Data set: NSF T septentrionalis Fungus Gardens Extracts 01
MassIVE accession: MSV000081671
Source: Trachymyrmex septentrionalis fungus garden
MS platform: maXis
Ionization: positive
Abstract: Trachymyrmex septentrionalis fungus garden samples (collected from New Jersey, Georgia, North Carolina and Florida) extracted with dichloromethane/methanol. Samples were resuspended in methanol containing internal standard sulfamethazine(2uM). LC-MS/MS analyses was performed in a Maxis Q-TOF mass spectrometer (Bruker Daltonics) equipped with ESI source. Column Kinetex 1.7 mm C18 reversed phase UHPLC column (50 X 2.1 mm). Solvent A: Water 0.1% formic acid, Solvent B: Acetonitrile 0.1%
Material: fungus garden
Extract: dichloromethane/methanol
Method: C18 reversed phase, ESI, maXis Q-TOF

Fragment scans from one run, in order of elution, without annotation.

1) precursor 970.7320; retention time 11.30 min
{970.7339, 100} {968.7146, 27} {967.7336, 15} {967.6287, 17} {966.6853, 10}
{951.7456, 8} {950.0268, 7} {911.6598, 7} {889.6843, 13} {881.9937, 7}
{791.5767, 8} {726.4441, 7} {658.2454, 8} {619.4368, 7} {611.4040, 8}
{575.3474, 7} {560.3380, 8} {537.3409, 8} {441.3770, 7} {432.3281, 7}
{372.1544, 7} {368.0996, 7} {289.1290, 9} {279.1547, 7} {269.1455, 9}
{224.2329, 7} {211.1124, 7} {200.1180, 10}

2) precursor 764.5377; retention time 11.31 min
{762.6412, 4} {762.5719, 4} {761.5829, 5} {744.5371, 4} {727.4782, 20}
{707.5095, 18} {706.5021, 62} {705.7338, 5} {705.4989, 100} {704.5594, 6}
{687.6033, 4} {679.4466, 4} {671.4415, 4} {583.4236, 4} {581.3553, 5}
{580.3630, 39} {579.3593, 50} {508.2863, 4} {504.3170, 3} {453.2175, 17}
{379.2910, 4} {327.0782, 6} {281.1434, 5} {278.1351, 4} {227.0407, 5}
{201.0265, 4} {189.1658, 3} {176.0968, 4}

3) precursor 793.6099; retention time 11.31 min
{793.6027, 55} {791.5807, 49} {789.7578, 17} {734.5674, 21} {727.4872, 47}
{705.5013, 100} {665.4907, 17} {607.3983, 34} {579.3583, 53} {564.5043, 18}
{552.3335, 24} {551.3394, 30} {551.3209, 30} {550.3696, 18} {528.4519, 19}
{441.2970, 16} {408.3772, 19} {342.2571, 20} {337.2953, 16} {334.1374, 17}
{316.3015, 22} {297.3381, 18} {267.2098, 18} {253.1116, 17} {231.2066, 25}
{203.1723, 20} {197.0809, 39} {171.1177, 18}

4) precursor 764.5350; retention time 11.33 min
{762.5557, 4} {761.6011, 6} {727.4758, 8} {707.5118, 18} {706.5062, 41}
{705.4988, 100} {704.5649, 4} {698.3038, 3} {677.4773, 3} {664.2996, 3}
{663.4606, 3} {608.4100, 5} {607.3908, 5} {581.3710, 5} {580.3597, 21}
{579.3586, 38} {555.3615, 3} {503.3581, 4} {454.2172, 7} {453.2163, 15}
{377.1827, 4} {351.2335, 3} {328.0753, 4}

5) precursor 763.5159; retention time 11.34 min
{760.5490, 6} {760.0482, 8} {730.5919, 6} {727.4730, 8} {720.4072, 7}
{709.5103, 7} {706.5012, 46} {705.4986, 100} {705.4420, 10} {696.2935, 6}
{686.4722, 6} {670.4564, 6} {664.3171, 12} {663.4823, 6} {648.2765, 10}
{608.3884, 18} {608.2551, 6} {580.3610, 12} {579.3629, 60} {552.3297, 9}
{551.3496, 10} {495.2700, 9} {453.2232, 22} {370.2580, 8} {349.2135, 14}
{301.0549, 7} {283.0625, 7} {255.1633, 6}

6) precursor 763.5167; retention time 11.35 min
{763.5190, 7} {761.6057, 8} {721.3713, 8} {706.5004, 42} {705.5001, 100}
{696.2957, 7} {664.4665, 6} {664.3099, 25} {663.4407, 9} {647.4177, 9}
{609.3980, 16} {607.3860, 17} {582.1778, 10} {580.3642, 12} {579.3606, 19}
{552.3324, 16} {552.1884, 8} {551.3226, 10} {529.2260, 7} {527.4443, 7}
{506.3340, 7} {496.2753, 7} {494.4309, 6} {453.2179, 25} {431.0714, 8}
{416.0286, 9} {302.0847, 6} {201.1786, 10}

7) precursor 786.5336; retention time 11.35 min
{786.5347, 4} {727.4857, 6} {706.4827, 3} {705.4970, 7} {664.4600, 17}
{663.4550, 49} {610.3837, 4} {609.3914, 11} {608.4918, 4} {608.3904, 40}
{607.3875, 79} {557.3169, 4} {553.3642, 7} {552.3389, 24} {552.2409, 4}
{551.3255, 100} {498.3598, 5} {497.2721, 5} {496.2759, 16} {495.4731, 4}
{495.2634, 43} {454.3388, 3} {443.3433, 7} {421.9932, 4} {378.2530, 5}
{377.3239, 6} {313.2898, 4} {162.9744, 7}

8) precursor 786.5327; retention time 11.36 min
{784.6707, 4} {784.1972, 5} {729.4982, 5} {727.4718, 7} {665.4637, 3}
{664.4616, 20} {663.4477, 38} {613.4777, 3} {610.3984, 3} {609.3937, 16}
{608.3972, 47} {607.3920, 100} {553.3392, 6} {552.4559, 4} {552.3342, 37}
{551.3262, 83} {496.2993, 8} {496.2711, 9} {495.3945, 4} {495.2704, 36}
{440.2148, 5} {379.2520, 4} {377.3262, 5} {327.2418, 4} {303.3028, 4}
{193.0443, 4}

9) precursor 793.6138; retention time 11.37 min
{793.6103, 35} {791.6332, 33} {791.5879, 13} {766.7086, 14} {727.5031, 16}
{663.4529, 33} {648.1169, 15} {609.5103, 15} {608.4015, 17} {607.3922, 100}
{552.3339, 42} {551.3290, 88} {545.5062, 16} {496.2747, 25} {495.2636, 47}
{397.3886, 13} {351.1897, 18} {331.1899, 15} {321.1793, 14} {311.0268, 12}
{309.1921, 21} {257.1188, 17} {237.1103, 40} {235.0968, 18} {215.1857, 13}
{213.1602, 17} {197.0807, 38} {183.1150, 12}

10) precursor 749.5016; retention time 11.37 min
{747.5959, 12} {747.2889, 11} {746.6364, 15} {745.5136, 12} {734.5787, 13}
{711.4337, 13} {706.5071, 23} {705.5035, 30} {691.4170, 12} {687.4315, 22}
{685.4365, 25} {653.4220, 15} {648.4474, 12} {609.4043, 25} {608.3969, 58}
{607.3890, 86} {554.3354, 11} {552.3331, 45} {551.3232, 100} {522.4299, 12}
{496.2694, 26} {495.2654, 76} {439.2196, 15} {435.3517, 13} {383.2287, 11}
{329.0834, 12} {203.1735, 14} {170.9783, 13}

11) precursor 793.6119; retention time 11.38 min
{793.6021, 26} {791.5782, 37} {756.3399, 14} {728.4756, 13} {727.4752, 18}
{664.4705, 22} {663.4502, 48} {608.4058, 41} {607.3913, 81} {553.3380, 12}
{552.3322, 16} {551.3221, 100} {496.2728, 22} {433.3030, 20} {381.2489, 17}
{348.1987, 12} {347.1990, 15} {331.2005, 11} {309.1890, 13} {271.2411, 11}
{263.1212, 15} {250.1127, 12} {241.1954, 12} {237.1089, 19} {235.0992, 24}
{211.0983, 16} {203.1785, 12} {197.0799, 34}

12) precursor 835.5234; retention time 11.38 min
{833.6115, 81} {801.5864, 18} {490.0526, 10} {430.0911, 12} {429.0840, 21}
{417.0315, 15} {416.0355, 10} {415.0396, 42} {361.0252, 13} {360.0229, 11}
{359.0259, 34} {358.0651, 9} {357.0645, 28} {356.0663, 51} {355.0717, 100}
{341.0135, 13} {300.0641, 17} {299.0617, 51} {286.0084, 11} {285.0107, 9}
{281.0494, 13} {241.1085, 9} {240.0958, 11} {239.0955, 25} {227.0233, 17}
{225.0426, 23} {221.0848, 18} {173.0787, 27}

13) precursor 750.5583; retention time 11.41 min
{748.6447, 17} {748.5624, 19} {747.5692, 20} {746.6978, 11} {721.5369, 19}
{715.5681, 11} {706.5038, 63} {705.4985, 100} {693.9209, 10} {679.4586, 14}
{660.6044, 11} {617.4361, 15} {594.4015, 12} {581.3560, 13} {580.3581, 25}
{579.3583, 45} {574.4929, 16} {481.3650, 10} {475.3593, 15} {453.2207, 27}
{451.3740, 14} {427.3571, 10} {418.1690, 12} {406.3205, 13} {356.1687, 13}
{309.2563, 17} {236.1297, 11} {205.2021, 12}

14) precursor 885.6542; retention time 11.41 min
{885.6583, 100} {883.7612, 4} {883.6802, 5} {883.6323, 12} {882.7185, 6}
{881.5919, 7} {822.6374, 4} {817.4178, 4} {809.6251, 5} {627.3492, 4}
{610.2629, 7} {609.2662, 9} {608.3810, 4} {585.2766, 4} {580.3842, 5}
{579.2202, 5} {520.3498, 4} {498.2296, 4} {453.2703, 5} {423.2470, 4}
{388.0148, 5} {251.1814, 4} {246.1204, 5} {226.1439, 4} {222.1122, 4}
{194.1250, 3} {182.1925, 9} {180.1261, 5}

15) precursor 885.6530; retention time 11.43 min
{885.6522, 100} {883.6192, 5} {882.8055, 4} {882.6379, 5} {850.6305, 3}
{807.6202, 3} {804.6507, 3} {774.5295, 4} {728.4915, 4} {719.5454, 5}
{705.5027, 6} {691.6366, 5} {608.2811, 4} {594.2740, 3} {593.2902, 4}
{592.2554, 3} {572.3161, 3} {475.3684, 4} {463.2813, 4} {445.2652, 3}
{417.2128, 3} {331.2127, 3} {324.1175, 3} {323.1125, 3} {311.1127, 3}
{218.1120, 5} {207.0584, 5} {182.1883, 5}

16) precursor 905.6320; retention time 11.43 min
{905.6323, 100} {903.6207, 33} {886.5563, 6} {843.6075, 7} {838.6620, 9}
{837.7015, 7} {837.6601, 13} {835.6046, 11} {608.2549, 9} {577.4181, 8}
{475.9970, 7} {430.0824, 13} {429.0852, 10} {416.0470, 9} {359.0265, 23}
{358.0687, 8} {357.0620, 6} {355.0683, 30} {341.0138, 9} {339.1018, 7}
{299.0572, 11} {281.0471, 7} {245.1039, 18} {240.2394, 6} {240.0929, 13}
{239.0929, 18} {221.0850, 6} {198.1546, 7}

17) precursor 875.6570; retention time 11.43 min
{875.6561, 100} {873.6377, 40} {847.5042, 5} {845.5687, 4} {764.5419, 4}
{728.4981, 4} {727.4677, 4} {715.6251, 4} {633.3876, 4} {617.4648, 5}
{579.3540, 7} {547.2352, 4} {430.0848, 5} {344.2707, 5} {341.1090, 5}
{314.0966, 5} {312.1290, 5} {241.1461, 4} {225.0298, 6} {222.1051, 4}
{222.0532, 6} {221.0796, 4} {217.1030, 12} {213.1424, 4} {213.1217, 5}
{210.1356, 5} {210.1116, 5} {195.1248, 4}

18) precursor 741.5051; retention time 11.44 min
{741.4974, 100} {739.6826, 5} {739.5729, 9} {739.4777, 6} {738.5121, 5}
{737.6019, 6} {737.5345, 6} {709.5632, 6} {685.8925, 6} {683.6297, 7}
{659.4595, 5} {592.6001, 7} {589.2401, 5} {579.5286, 7} {577.5364, 7}
{570.4102, 5} {513.3939, 4} {477.0435, 5} {467.3700, 8} {457.2567, 6}
{455.3096, 7} {447.3198, 4} {436.4193, 5} {395.2208, 6} {269.1892, 4}
{267.1686, 6} {259.2964, 7} {242.1378, 5}

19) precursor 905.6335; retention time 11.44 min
{905.6259, 100} {903.6748, 19} {903.6075, 29} {902.7032, 12} {902.6502, 13}
{846.6219, 10} {845.6070, 15} {837.6541, 24} {705.5032, 9} {609.2856, 10}
{592.3643, 10} {591.2618, 15} {503.1092, 10} {429.0843, 55} {409.2286, 10}
{400.9820, 9} {374.0771, 12} {360.0258, 13} {359.0251, 45} {356.0664, 11}
{355.0699, 49} {339.1071, 12} {321.0966, 15} {299.0613, 20} {282.0583, 18}
{239.0951, 16} {225.0455, 18} {221.0822, 11}

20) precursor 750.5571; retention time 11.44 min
{748.5842, 40} {748.4798, 15} {746.5580, 24} {710.6519, 13} {707.5122, 29}
{706.9610, 20} {706.4970, 54} {705.5005, 100} {664.4420, 13} {608.3868, 18}
{595.4617, 14} {580.3658, 19} {579.3610, 92} {574.5095, 14} {465.2223, 14}
{448.3550, 15} {397.1756, 13} {381.3016, 15} {371.1639, 21} {353.1306, 13}
{335.2112, 17} {288.2045, 18} {268.1979, 17} {249.1597, 14} {242.2130, 15}
{236.1283, 13} {212.1441, 27} {177.1235, 14}

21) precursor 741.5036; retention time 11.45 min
{741.4998, 100} {739.9870, 3} {739.6728, 3} {739.6283, 3} {739.5661, 3}
{739.4771, 4} {681.5175, 3} {615.3871, 3} {600.4815, 4} {599.4916, 4}
{597.5048, 3} {595.3840, 3} {587.6425, 4} {577.5161, 5} {563.4725, 3}
{500.3636, 3} {468.2429, 3} {433.3015, 3} {413.3336, 3} {377.3207, 3}
{333.2561, 3} {295.2365, 3} {279.1963, 3} {259.2498, 5} {224.1091, 3}
{199.1494, 3} {194.0921, 3} {173.1517, 5}

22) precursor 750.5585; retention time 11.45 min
{748.6553, 14} {748.5587, 18} {747.5525, 19} {706.5442, 7} {706.4971, 43}
{705.5876, 7} {705.4975, 100} {694.5068, 11} {639.4973, 7} {607.3903, 8}
{595.4722, 17} {595.3031, 7} {580.3781, 9} {579.3727, 23} {552.3373, 9}
{550.4075, 9} {454.3360, 7} {434.3566, 8} {427.2087, 7} {418.2077, 9}
{394.3386, 9} {356.1689, 7} {311.1573, 8} {269.1952, 13} {266.1030, 11}
{261.2311, 8} {201.1566, 12} {195.1107, 8}

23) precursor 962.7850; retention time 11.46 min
{960.6866, 38} {960.1810, 28} {960.1365, 20} {959.7316, 41} {959.6908, 50}
{959.6361, 22} {908.6598, 18} {889.6995, 15} {875.6752, 16} {803.5783, 15}
{801.6433, 15} {728.5150, 19} {727.4735, 16} {622.5047, 20} {465.2406, 20}
{458.2447, 17} {416.2086, 18} {414.2559, 18} {411.2879, 17} {408.1729, 26}
{406.1469, 17} {344.1497, 21} {312.2968, 36} {311.2913, 100} {310.2708, 34}
{309.2831, 97} {299.2227, 23} {259.1089, 15}

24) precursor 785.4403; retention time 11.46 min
{783.8644, 8} {783.6019, 24} {783.5334, 13} {781.6091, 8} {781.1977, 12}
{729.5859, 13} {729.4811, 11} {728.6342, 8} {728.4827, 24} {727.5474, 8}
{727.4816, 100} {720.6166, 8} {717.5623, 13} {706.5065, 10} {705.5164, 22}
{650.5696, 16} {643.4721, 13} {630.4037, 11} {609.4077, 8} {595.4646, 8}
{467.2944, 12} {447.2965, 8} {425.2765, 8} {350.2318, 13} {323.2635, 8}
{263.1174, 10} {250.2531, 9} {247.0199, 8}

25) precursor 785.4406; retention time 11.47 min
{783.8550, 15} {743.5179, 19} {742.4863, 16} {741.5003, 20} {730.5761, 16}
{729.5464, 17} {729.4935, 33} {728.4766, 81} {727.5021, 100} {717.6726, 13}
{705.4968, 29} {691.9694, 15} {619.4164, 18} {599.5079, 15} {580.3501, 18}
{550.4328, 16} {503.4390, 17} {473.4003, 16} {457.3207, 14} {412.1965, 14}
{395.3100, 13} {393.3090, 24} {353.2873, 13} {319.2035, 13} {290.1797, 17}
{205.2010, 17} {195.0016, 23} {170.9890, 14}

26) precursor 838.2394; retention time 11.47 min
{836.6409, 21} {835.6096, 27} {834.6184, 38} {707.5032, 13} {706.5035, 14}
{705.5133, 23} {431.0845, 28} {430.0890, 16} {416.0291, 17} {415.0342, 25}
{361.0327, 16} {360.0306, 18} {359.0247, 14} {358.0717, 49} {357.0645, 100}
{356.0742, 49} {355.0682, 100} {302.0598, 39} {300.0994, 12} {300.0593, 44}
{299.0610, 56} {286.0112, 15} {285.0119, 15} {281.0515, 33} {240.0912, 18}
{239.0949, 32} {227.0372, 22} {225.0399, 26}

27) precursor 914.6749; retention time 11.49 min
{914.6684, 100} {912.7697, 9} {912.6464, 21} {911.6546, 22} {911.6179, 22}
{910.9203, 8} {894.6666, 7} {789.5579, 8} {731.5528, 8} {687.6185, 8}
{605.2803, 8} {564.2654, 8} {563.4159, 9} {557.2076, 10} {555.0103, 7}
{482.2824, 9} {433.3042, 7} {410.0939, 8} {409.1795, 10} {372.1567, 8}
{359.0648, 7} {326.0526, 10} {321.1010, 8} {269.2244, 7} {265.1078, 7}
{247.0228, 9} {235.0942, 8} {207.1304, 7}

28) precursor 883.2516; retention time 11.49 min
{881.6339, 100} {881.2767, 31} {880.6853, 34} {864.6515, 25} {834.6636, 21}
{815.7057, 22} {787.5688, 29} {773.5778, 62} {764.5027, 22} {727.4892, 28}
{705.5046, 52} {683.4479, 27} {622.4920, 21} {609.4293, 20} {597.4980, 24}
{589.2348, 28} {578.4959, 22} {393.3297, 22} {388.2363, 26} {359.1850, 20}
{341.1764, 26} {269.2306, 34} {247.2095, 21} {237.0780, 41} {231.2073, 27}
{217.1071, 25} {181.0983, 21} {180.0805, 33}

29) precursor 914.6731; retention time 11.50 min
{914.6714, 100} {912.6620, 27} {911.6765, 12} {899.5357, 5} {781.5391, 6}
{748.6533, 5} {705.4875, 5} {624.2899, 6} {620.4736, 5} {587.4735, 6}
{582.0073, 6} {557.2208, 7} {506.1136, 7} {502.3078, 6} {501.2942, 9}
{465.2425, 7} {391.1860, 6} {358.0640, 6} {355.0721, 5} {319.3065, 7}
{311.1103, 20} {290.2073, 7} {245.2227, 8} {237.0672, 5} {214.1064, 7}
{213.1135, 6} {211.0923, 6} {115.8478, 5}

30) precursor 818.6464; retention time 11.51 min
{818.6478, 100} {816.6022, 11} {815.6576, 5} {815.5538, 8} {815.0659, 9}
{814.5738, 13} {785.4943, 7} {707.5216, 14} {706.5200, 26} {705.4992, 22}
{684.4077, 6} {677.6759, 10} {673.4588, 6} {662.5323, 16} {579.3705, 6}
{563.0699, 7} {551.4195, 7} {550.4141, 11} {504.3966, 5} {476.9995, 7}
{474.9982, 11} {451.2198, 6} {449.2897, 6} {384.3322, 7} {360.0280, 7}
{355.0668, 16} {280.1528, 5} {217.0957, 7}

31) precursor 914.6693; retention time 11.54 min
{914.6690, 100} {912.6672, 20} {911.5991, 4} {899.5582, 4} {743.5504, 4}
{728.5332, 6} {605.2784, 4} {602.5162, 4} {557.2126, 11} {539.2055, 4}
{470.3311, 4} {446.2854, 5} {424.2493, 4} {379.1657, 4} {352.1130, 4}
{329.1570, 5} {318.1612, 4} {317.1618, 4} {311.2963, 4} {311.1156, 12}
{309.2755, 11} {295.0823, 5} {294.1181, 4} {265.1083, 5} {260.0852, 4}
{245.0927, 4} {205.0539, 4} {171.0816, 4}

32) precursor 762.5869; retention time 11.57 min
{762.5866, 96} {760.6461, 5} {760.5936, 10} {759.6067, 8} {759.1460, 5}
{758.7620, 5} {707.5908, 7} {706.5020, 27} {705.6268, 6} {705.5012, 100}
{704.6080, 8} {694.5955, 8} {650.4595, 20} {649.4371, 7} {621.4687, 5}
{608.5005, 9} {607.4821, 9} {606.4663, 14} {593.3732, 5} {580.3635, 19}
{579.3569, 58} {454.2224, 6} {453.2153, 21} {448.3487, 5} {420.2646, 6}
{357.0615, 6} {351.2488, 11} {299.0578, 5}

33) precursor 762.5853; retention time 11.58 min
{762.5853, 100} {759.6185, 10} {758.8268, 7} {758.5412, 8} {707.4995, 16}
{706.5097, 34} {705.5070, 68} {702.5208, 7} {695.6035, 9} {694.5847, 10}
{650.4616, 32} {607.4769, 12} {606.4756, 22} {604.4559, 15} {593.3657, 7}
{580.3628, 17} {579.3547, 57} {494.3443, 8} {490.4992, 8} {453.2195, 9}
{449.3391, 8} {434.3023, 7} {432.2974, 7} {389.2449, 7} {351.2427, 10}
{336.2127, 7} {299.0587, 6} {270.9736, 6}

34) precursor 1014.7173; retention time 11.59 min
{1014.7214, 100} {1012.7060, 18} {1012.6489, 4} {1011.7491, 5} {1010.7514, 5}
{976.4809, 5} {955.6904, 5} {954.7227, 9} {861.6132, 5} {765.5786, 5}
{764.5426, 4} {749.2052, 5} {745.9783, 5} {731.8170, 4} {631.4410, 4}
{619.3772, 5} {616.4609, 5} {417.3569, 6} {408.1925, 10} {407.1836, 9}
{389.2599, 4} {356.0688, 4} {355.0810, 7} {339.2324, 4} {320.1128, 4}
{299.0576, 4} {290.9766, 5} {233.1823, 7}

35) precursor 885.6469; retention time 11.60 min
{885.6478, 100} {883.7756, 7} {883.6925, 14} {883.6155, 19} {882.7162, 11}
{882.6294, 23} {881.6259, 20} {850.6531, 7} {831.6098, 7} {829.5951, 6}
{825.6483, 6} {820.5997, 7} {815.5582, 8} {780.6256, 8} {713.6369, 6}
{706.6314, 11} {628.4470, 7} {625.4480, 7} {623.5123, 8} {622.6034, 7}
{619.3813, 9} {477.3533, 6} {471.7812, 7} {301.0543, 7} {277.2269, 9}
{189.1300, 7} {180.0831, 8} {176.0713, 7}

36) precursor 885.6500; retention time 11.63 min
{885.6525, 100} {883.6580, 8} {882.6431, 30} {881.6174, 15} {831.6263, 5}
{823.6189, 8} {819.5876, 6} {767.6790, 5} {728.5036, 5} {719.5322, 5}
{718.5995, 6} {644.4670, 5} {593.2711, 13} {592.2684, 5} {575.4893, 9}
{481.2082, 6} {455.3651, 6} {407.3683, 6} {385.2808, 7} {349.3109, 9}
{327.2223, 5} {316.2473, 7} {311.2678, 8} {311.1577, 6} {305.1438, 6}
{233.0232, 9} {206.0187, 6} {179.1199, 12}

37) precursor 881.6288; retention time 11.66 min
{881.6211, 100} {879.6821, 13} {879.6122, 21} {878.6623, 11} {877.7681, 9}
{877.6375, 16} {851.6044, 22} {850.6547, 9} {850.6017, 10} {849.6041, 14}
{821.5957, 14} {776.5634, 8} {773.5824, 10} {741.4838, 8} {684.6348, 7}
{591.4984, 7} {576.4041, 7} {575.3874, 11} {522.3890, 8} {519.3416, 8}
{439.2355, 10} {370.2350, 7} {351.1555, 9} {312.2686, 10} {278.0419, 9}
{239.1598, 10} {233.1263, 9} {217.0991, 9}

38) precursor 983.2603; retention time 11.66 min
{980.8246, 14} {923.6962, 12} {682.4977, 12} {622.2548, 13} {593.4262, 14}
{575.5032, 12} {565.0539, 15} {491.3889, 19} {447.1053, 19} {445.1206, 16}
{429.0923, 31} {372.1024, 17} {371.1013, 43} {367.2501, 13} {359.0336, 20}
{358.0603, 14} {357.0571, 20} {356.0668, 44} {355.0686, 100} {342.0135, 19}
{301.0563, 14} {299.0664, 21} {286.0118, 12} {285.0159, 21} {281.0510, 36}
{266.9998, 18} {223.0755, 13} {181.1216, 16}

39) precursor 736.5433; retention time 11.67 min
{734.6293, 18} {733.5829, 12} {722.5694, 6} {721.5269, 25} {720.6400, 6}
{720.5176, 50} {719.5105, 100} {718.5847, 5} {715.5273, 7} {705.6226, 6}
{705.5538, 7} {696.6144, 6} {677.5887, 9} {615.5036, 7} {614.4916, 6}
{596.3929, 5} {594.3792, 21} {593.3788, 42} {580.3541, 10} {579.3577, 17}
{467.2426, 9} {454.2342, 9} {453.2173, 27} {327.0761, 7} {317.2592, 5}
{273.2547, 5} {261.2232, 5} {208.0446, 8}

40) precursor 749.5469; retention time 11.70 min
{749.5477, 100} {747.5851, 42} {747.5215, 6} {746.5437, 15} {746.4982, 5}
{744.4829, 6} {729.5494, 6} {707.5019, 9} {705.4889, 15} {685.3595, 7}
{595.4609, 17} {579.3597, 12} {573.4996, 8} {473.3175, 7} {472.2574, 7}
{464.3590, 7} {408.3146, 14} {397.3105, 7} {377.3145, 6} {362.2530, 6}
{345.1831, 7} {325.0889, 6} {323.2398, 7} {266.1701, 6} {239.2396, 8}
{201.1556, 6} {181.0530, 6} {173.1234, 6}

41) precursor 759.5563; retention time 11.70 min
{759.5549, 80} {757.5721, 10} {757.5338, 7} {743.5475, 8} {690.6317, 7}
{688.5052, 8} {650.4667, 40} {621.4325, 8} {606.4693, 10} {604.4531, 12}
{579.3632, 9} {538.3414, 7} {494.3395, 9} {477.1934, 7} {475.3215, 12}
{435.3130, 7} {434.3046, 23} {433.3102, 100} {393.3446, 6} {392.2755, 7}
{390.1913, 7} {351.2522, 9} {349.2361, 18} {329.2030, 6} {299.0701, 12}
{263.2402, 7} {247.2078, 8} {245.0429, 8}

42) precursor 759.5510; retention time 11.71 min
{759.5549, 86} {757.5784, 10} {757.4632, 7} {741.5359, 7} {651.4678, 12}
{650.4594, 67} {606.4778, 21} {579.3588, 6} {577.3909, 7} {523.0357, 8}
{520.3408, 7} {494.3405, 10} {476.3410, 9} {451.3146, 7} {435.3151, 7}
{434.3105, 31} {433.3050, 100} {391.2817, 8} {378.3215, 7} {359.0269, 9}
{355.0684, 9} {349.2297, 37} {341.3103, 6} {315.2365, 7} {299.0627, 7}
{262.1347, 8} {207.1071, 6} {205.1223, 6}

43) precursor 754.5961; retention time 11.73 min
{752.6173, 8} {751.5465, 10} {717.6577, 8} {697.5201, 9} {690.6135, 8}
{673.9314, 8} {613.4882, 11} {611.5117, 8} {597.4608, 14} {595.4695, 23}
{574.4910, 9} {573.4751, 13} {572.5812, 10} {503.1143, 8} {500.3670, 9}
{433.3009, 9} {411.3617, 9} {408.3066, 11} {393.3062, 10} {389.2130, 8}
{379.3370, 9} {378.3213, 33} {377.3165, 100} {349.2250, 8} {311.1878, 9}
{253.2040, 9} {253.1898, 8} {213.1310, 9}

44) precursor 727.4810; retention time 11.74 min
{727.4799, 100} {725.6577, 2} {725.6165, 1} {725.5851, 1} {724.7151, 1}
{708.4659, 1} {707.5566, 1} {707.5164, 1} {706.4939, 1} {698.5425, 1}
{685.4265, 2} {611.4615, 1} {610.4797, 1} {580.3536, 1} {563.4995, 1}
{543.5267, 1} {525.4189, 1} {435.3236, 1} {395.3294, 1} {395.1721, 1}
{379.3318, 2} {321.2585, 2} {290.2057, 2} {218.1980, 1} {203.1170, 1}
{202.9915, 1} {199.1485, 1} {197.0736, 1}

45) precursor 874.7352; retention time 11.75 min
{874.7237, 9} {872.6944, 7} {872.5823, 11} {871.6740, 11} {871.6323, 8}
{871.5696, 7} {741.5006, 7} {738.4737, 7} {734.6592, 7} {595.3702, 9}
{576.5090, 7} {495.3575, 7} {459.2636, 6} {379.3272, 7} {353.3065, 10}
{341.1553, 9} {323.1772, 6} {312.2968, 12} {311.2924, 96} {310.2793, 33}
{309.2766, 100} {301.2820, 10} {299.2744, 8} {251.2375, 6} {217.1258, 7}
{213.1171, 7} {213.0920, 8} {184.0694, 8}

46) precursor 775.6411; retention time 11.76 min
{775.6417, 100} {773.6241, 16} {773.5717, 11} {772.6017, 9} {734.5420, 5}
{720.5111, 8} {719.5152, 33} {718.5964, 8} {705.5362, 4} {676.5194, 5}
{648.5479, 4} {601.6304, 4} {594.3795, 5} {593.3765, 17} {577.5109, 4}
{573.4861, 5} {523.3795, 4} {486.3278, 6} {395.3706, 4} {368.2701, 5}
{365.2700, 4} {341.0137, 4} {300.0598, 6} {299.0739, 5} {255.1353, 4}
{224.2078, 4} {201.1629, 4} {167.0806, 5}

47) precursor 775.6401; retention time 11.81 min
{775.6384, 100} {773.5695, 23} {772.6479, 5} {772.5837, 15} {720.5240, 9}
{719.5881, 7} {719.5125, 34} {717.6707, 5} {676.5882, 5} {594.3674, 6}
{593.3773, 6} {553.4143, 6} {545.4703, 6} {507.3244, 5} {500.4273, 7}
{467.2492, 8} {453.2152, 5} {383.1550, 9} {360.1747, 5} {358.2194, 5}
{356.0674, 7} {355.0991, 7} {349.1996, 5} {346.1105, 5} {299.0546, 8}
{263.2328, 6} {217.1923, 5} {184.9621, 5}

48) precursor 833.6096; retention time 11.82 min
{833.6149, 100} {831.5930, 22} {830.7305, 3} {775.5911, 3} {774.5990, 4}
{773.5854, 6} {773.4672, 4} {721.4825, 4} {719.5095, 6} {676.5831, 4}
{652.4838, 4} {549.3921, 3} {473.1604, 3} {450.2379, 3} {414.2792, 3}
{404.1938, 4} {391.2848, 3} {390.2194, 3} {355.0632, 3} {339.2861, 4}
{317.2098, 3} {285.0984, 11} {267.0911, 7} {239.0954, 5} {222.0860, 4}
{221.0838, 6} {207.1535, 3} {190.1222, 3}

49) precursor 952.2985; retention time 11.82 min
{950.7011, 3} {949.7126, 3} {355.0684, 3} {312.1018, 5} {311.0954, 8}
{239.0812, 6} {238.0834, 13} {237.0789, 100} {223.0705, 4}

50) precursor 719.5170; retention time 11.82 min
{719.5118, 100} {717.5845, 10} {717.5326, 14} {717.5046, 9} {717.4349, 11}
{716.5687, 15} {706.4919, 13} {705.5031, 43} {632.4224, 7} {594.3727, 16}
{593.3766, 63} {580.3712, 17} {579.3589, 63} {547.3699, 9} {518.3581, 8}
{516.3929, 10} {454.2214, 8} {453.2101, 23} {436.2162, 9} {425.4023, 9}
{425.2462, 8} {412.3783, 7} {400.3281, 8} {393.2462, 8} {353.2378, 11}
{320.2864, 8} {300.2744, 10} {215.1612, 9}

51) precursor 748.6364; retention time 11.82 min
{748.6416, 100} {746.6705, 20} {746.5659, 29} {745.5671, 14} {744.6664, 7}
{744.4642, 8} {699.5769, 10} {689.5541, 7} {678.5981, 27} {677.5900, 68}
{676.5880, 33} {620.6140, 9} {611.4006, 10} {609.4739, 8} {593.4136, 10}
{580.3846, 9} {575.4915, 8} {573.4795, 11} {442.2025, 11} {390.2804, 9}
{362.2405, 8} {310.1415, 8} {304.2360, 7} {300.0804, 7} {268.1884, 8}
{264.0570, 7} {252.1114, 10} {195.0039, 12}
